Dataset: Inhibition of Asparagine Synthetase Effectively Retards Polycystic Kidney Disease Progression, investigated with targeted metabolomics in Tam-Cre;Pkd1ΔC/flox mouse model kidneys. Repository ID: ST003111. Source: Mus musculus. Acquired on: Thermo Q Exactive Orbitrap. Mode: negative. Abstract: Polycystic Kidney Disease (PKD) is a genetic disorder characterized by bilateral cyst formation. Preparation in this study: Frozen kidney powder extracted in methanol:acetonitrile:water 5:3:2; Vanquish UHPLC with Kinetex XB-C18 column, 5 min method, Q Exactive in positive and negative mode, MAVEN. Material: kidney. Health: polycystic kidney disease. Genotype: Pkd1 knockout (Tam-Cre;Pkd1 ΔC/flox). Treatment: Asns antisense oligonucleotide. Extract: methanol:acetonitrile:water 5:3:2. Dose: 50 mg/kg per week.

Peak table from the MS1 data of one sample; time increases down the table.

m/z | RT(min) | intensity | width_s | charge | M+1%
321.063 | 2.18 | 2.3e5 | 1 | - | -
293.176 | 2.18 | 1.9e5 | 1 | - | -
96.279 | 2.18 | 1.9e5 | 1 | - | -
815.487 | 2.18 | 1.8e5 | 2 | 1 | 56
363.185 | 2.18 | 1.2e5 | 6 | - | -
875.565 | 2.18 | 6.2e4 | 3 | - | -
443.196 | 2.18 | 4.9e5 | 13 | 1 | 18
352.202 | 2.18 | 4.4e5 | 5 | - | -
509.261 | 2.18 | 3.0e5 | 10 | - | -
253.181 | 2.18 | 2.2e5 | 2 | - | -
419.283 | 2.18 | 2.2e5 | 9 | - | -
307.078 | 2.18 | 1.1e5 | 2 | - | -
855.594 | 2.18 | 8.9e4 | 3 | - | -
93.824 | 2.18 | 8.7e4 | 1 | - | -
587.238 | 2.18 | 7.9e4 | 3 | - | -
315.197 | 2.18 | 7.6e4 | 2 | - | -
312.226 | 2.18 | 7.2e4 | 4 | - | -
361.010 | 2.18 | 6.8e4 | 1 | - | -
843.550 | 2.18 | 6.6e4 | 3 | - | -
652.383 | 2.18 | 6.5e4 | 3 | - | -
431.177 | 2.18 | 6.1e4 | 2 | - | -
194.082 | 2.19 | 5.4e5 | 1 | - | -
412.171 | 2.19 | 1.9e5 | 9 | - | -
297.171 | 2.19 | 1.5e5 | 1 | - | -
404.328 | 2.19 | 1.3e5 | 6 | - | -
878.216 | 2.19 | 1.2e5 | 5 | - | -
289.087 | 2.19 | 9.8e4 | 1 | - | -
305.186 | 2.19 | 9.3e4 | 2 | - | -
389.237 | 2.19 | 6.7e4 | 4 | - | -
886.554 | 2.19 | 6.6e4 | 2 | - | -
392.292 | 2.19 | 6.4e4 | 6 | - | -
778.514 | 2.19 | 4.9e5 | 1 | 1 | 40
862.560 | 2.19 | 1.2e5 | 6 | - | -
327.218 | 2.20 | 1.8e5 | 2 | - | -
444.199 | 2.20 | 1.3e5 | 5 | - | -
93.501 | 2.20 | 1.1e5 | 1 | - | -
547.422 | 2.20 | 1.0e5 | 12 | - | -
91.305 | 2.20 | 7.5e4 | 2 | - | -
222.121 | 2.20 | 6.7e4 | 2 | - | -
179.071 | 2.20 | 5.8e4 | 2 | - | -
814.561 | 2.20 | 5.8e4 | 2 | - | -
353.200 | 2.20 | 7.0e5 | 13 | - | -
353.207 | 2.20 | 2.2e5 | 12 | - | -
791.487 | 2.20 | 2.0e5 | 2 | 1 | 56
521.387 | 2.20 | 1.7e5 | 5 | - | -
525.434 | 2.20 | 1.7e5 | 1 | - | -
421.148 | 2.20 | 1.3e5 | 12 | - | -
503.163 | 2.20 | 9.9e4 | 5 | - | -
253.145 | 2.20 | 9.6e4 | 1 | - | -
309.207 | 2.20 | 8.1e4 | 11 | - | -
378.294 | 2.20 | 2.2e5 | 6 | - | -
308.198 | 2.20 | 1.5e5 | 4 | - | -
501.344 | 2.20 | 1.3e5 | 1 | - | -
879.214 | 2.20 | 1.1e5 | 6 | - | -
452.294 | 2.20 | 9.8e4 | 5 | - | -
267.197 | 2.20 | 6.3e4 | 2 | - | -
430.871 | 2.21 | 6.5e5 | 1 | - | -
488.895 | 2.21 | 3.2e5 | 1 | - | -
405.304 | 2.21 | 3.2e5 | 9 | - | -
381.195 | 2.21 | 2.4e5 | 8 | - | -
361.278 | 2.21 | 2.1e5 | 14 | - | -
476.876 | 2.21 | 1.7e5 | 1 | - | -
316.908 | 2.21 | 1.6e5 | 1 | - | -
343.249 | 2.21 | 1.1e5 | 2 | - | -
455.268 | 2.21 | 1.1e5 | 4 | - | -
426.877 | 2.21 | 4.3e5 | 1 | - | -
269.212 | 2.21 | 3.7e5 | 2 | 1 | 24
366.163 | 2.21 | 3.4e5 | 12 | - | -
318.905 | 2.21 | 3.2e5 | 1 | - | -
432.868 | 2.21 | 3.2e5 | 1 | - | -
311.223 | 2.21 | 2.9e5 | 3 | - | -
490.892 | 2.21 | 2.9e5 | 1 | - | -
893.611 | 2.21 | 1.0e5 | 5 | - | -
320.902 | 2.21 | 9.9e4 | 1 | - | -
510.262 | 2.21 | 8.7e4 | 5 | - | -
918.431 | 2.21 | 7.9e4 | 2 | - | -
134.035 | 2.21 | 6.5e4 | 3 | - | -
372.294 | 2.21 | 6.4e4 | 3 | - | -
611.402 | 2.22 | 5.0e5 | 4 | 1 | 44
225.150 | 2.22 | 4.1e5 | 2 | - | -
653.358 | 2.22 | 2.0e5 | 4 | 1 | 64
299.223 | 2.22 | 1.7e5 | 2 | - | -
687.578 | 2.22 | 1.5e5 | 6 | 1 | 52
385.260 | 2.22 | 1.4e5 | 2 | - | -
90.946 | 2.22 | 1.4e5 | 1 | - | -
461.349 | 2.22 | 8.4e4 | 13 | - | -
339.254 | 2.22 | 6.6e4 | 2 | - | -
315.254 | 2.22 | 4.7e5 | 2 | 1 | 20
767.487 | 2.22 | 4.1e5 | 1 | 1 | 32
617.482 | 2.22 | 3.4e5 | 7 | 1 | 50
90.834 | 2.22 | 3.4e5 | 2 | - | -
97.328 | 2.22 | 3.1e5 | 34 | - | -
421.299 | 2.22 | 2.1e5 | 8 | - | -
91.022 | 2.22 | 1.9e5 | 2 | - | -
132.900 | 2.22 | 1.8e5 | 4 | - | -
339.236 | 2.22 | 1.6e5 | 9 | - | -
96.391 | 2.22 | 1.4e5 | 1 | - | -
297.280 | 2.22 | 1.4e5 | 7 | - | -
779.590 | 2.22 | 1.4e5 | 5 | 1 | 63
387.294 | 2.22 | 1.2e5 | 17 | - | -
362.282 | 2.22 | 7.4e4 | 2 | - | -
317.161 | 2.22 | 6.9e4 | 3 | - | -
168.989 | 2.22 | 6.6e4 | 2 | - | -
587.471 | 2.23 | 7.3e5 | 1 | 1 | 39
473.385 | 2.23 | 6.1e5 | 11 | 1 | 37
446.170 | 2.23 | 4.6e5 | 12 | - | -
723.516 | 2.23 | 4.2e5 | 6 | - | -
165.041 | 2.23 | 3.8e5 | 8 | - | -
714.508 | 2.23 | 2.3e5 | 8 | - | -
579.357 | 2.23 | 2.1e5 | 10 | - | -
241.057 | 2.23 | 1.6e5 | 7 | - | -
183.139 | 2.23 | 1.6e5 | 2 | - | -
408.269 | 2.23 | 1.5e5 | 6 | - | -
536.406 | 2.23 | 1.5e5 | 3 | - | -
789.548 | 2.23 | 1.5e5 | 4 | - | -
877.215 | 2.23 | 1.4e5 | 5 | - | -
227.202 | 2.23 | 1.4e5 | 4 | - | -
597.368 | 2.23 | 1.4e5 | 8 | - | -
457.212 | 2.23 | 1.2e5 | 13 | - | -
561.438 | 2.23 | 1.1e5 | 2 | - | -
390.276 | 2.23 | 9.7e4 | 6 | - | -
495.300 | 2.23 | 9.4e4 | 4 | - | -
593.390 | 2.23 | 9.4e4 | 7 | - | -
93.824 | 2.23 | 9.4e4 | 6 | - | -
809.516 | 2.23 | 9.2e4 | 4 | - | -
83.050 | 2.23 | 9.2e4 | 1 | - | -
828.570 | 2.23 | 7.8e4 | 3 | - | -
758.498 | 2.23 | 7.0e4 | 2 | - | -
91.022 | 2.23 | 5.8e5 | 1 | - | -
297.047 | 2.23 | 5.0e5 | 1 | - | -
403.325 | 2.23 | 4.3e5 | 14 | - | -
343.267 | 2.23 | 2.1e5 | 8 | - | -
136.863 | 2.23 | 1.6e5 | 3 | - | -
407.283 | 2.23 | 1.4e5 | 8 | - | -
784.506 | 2.23 | 1.1e5 | 2 | - | -
199.170 | 2.23 | 9.4e4 | 3 | - | -
161.046 | 2.23 | 8.4e4 | 5 | - | -
242.176 | 2.23 | 8.2e4 | 14 | - | -
855.595 | 2.23 | 6.9e4 | 3 | - | -
878.591 | 2.23 | 6.8e4 | 2 | - | -
249.150 | 2.24 | 4.2e5 | 1 | - | -
322.216 | 2.24 | 2.5e5 | 1 | - | -
391.289 | 2.24 | 2.4e5 | 7 | - | -
93.725 | 2.24 | 1.2e5 | 1 | - | -
88.279 | 2.24 | 1.2e5 | 1 | - | -
373.045 | 2.24 | 1.1e5 | 2 | - | -
641.090 | 2.24 | 6.1e4 | 2 | - | -
255.233 | 2.24 | 6.2e5 | 38 | - | -
611.037 | 2.24 | 5.6e5 | 1 | - | -
788.545 | 2.24 | 3.8e5 | 4 | - | -
233.155 | 2.24 | 3.5e5 | 1 | - | -
418.344 | 2.24 | 3.4e5 | 20 | - | -
88.167 | 2.24 | 3.0e5 | 2 | - | -
597.021 | 2.24 | 2.0e5 | 1 | - | -
315.197 | 2.24 | 1.5e5 | 2 | - | -
387.061 | 2.24 | 1.5e5 | 1 | - | -
335.223 | 2.24 | 1.3e5 | 1 | - | -
760.513 | 2.24 | 1.2e5 | 3 | - | -
91.305 | 2.24 | 8.4e4 | 6 | - | -
725.996 | 2.24 | 8.3e4 | 3 | - | -
540.330 | 2.24 | 6.6e4 | 2 | - | -
832.601 | 2.24 | 5.9e4 | 6 | - | -
782.498 | 2.24 | 5.9e5 | 7 | 1 | 47
454.274 | 2.24 | 2.8e5 | 15 | - | -
751.548 | 2.24 | 2.4e5 | 8 | - | -
774.543 | 2.24 | 2.2e5 | 10 | - | -
325.238 | 2.24 | 1.6e5 | 2 | - | -
855.503 | 2.24 | 1.3e5 | 1 | - | -
90.059 | 2.24 | 1.1e5 | 4 | - | -
874.597 | 2.24 | 1.1e5 | 20 | - | -
724.521 | 2.24 | 1.0e5 | 5 | - | -
713.494 | 2.24 | 9.8e4 | 8 | 2 | 100
869.184 | 2.24 | 8.1e4 | 6 | - | -
136.893 | 2.24 | 7.5e4 | 11 | - | -
126.965 | 2.25 | 6.8e5 | 25 | - | -
746.513 | 2.25 | 6.8e5 | 10 | - | -
791.542 | 2.25 | 2.5e5 | 8 | 1 | 44
243.197 | 2.25 | 2.4e5 | 2 | - | -
787.533 | 2.25 | 1.5e5 | 3 | - | -
96.615 | 2.25 | 1.5e5 | 2 | - | -
393.312 | 2.25 | 1.1e5 | 8 | - | -
715.511 | 2.25 | 9.8e4 | 13 | - | -
529.466 | 2.25 | 8.6e4 | 1 | - | -
645.532 | 2.25 | 5.1e5 | 1 | 1 | 36
748.529 | 2.25 | 4.4e5 | 8 | 1 | 59
743.487 | 2.25 | 3.7e5 | 2 | 1 | 49
740.524 | 2.25 | 3.6e5 | 9 | 1 | 59
352.202 | 2.25 | 3.1e5 | 6 | - | -
579.412 | 2.25 | 1.8e5 | 1 | - | -
744.527 | 2.25 | 1.7e5 | 6 | - | -
248.582 | 2.25 | 1.2e5 | 7 | - | -
894.206 | 2.25 | 1.2e5 | 6 | 1 | 72
867.186 | 2.25 | 1.1e5 | 4 | - | -
241.217 | 2.25 | 1.0e5 | 10 | - | -
831.502 | 2.25 | 1.0e5 | 5 | - | -
85.171 | 2.25 | 6.9e4 | 6 | - | -
834.529 | 2.26 | 6.4e5 | 8 | 1 | 59
392.284 | 2.26 | 2.7e5 | 7 | - | -
388.155 | 2.26 | 2.0e5 | 2 | - | -
101.024 | 2.26 | 1.9e5 | 3 | - | -
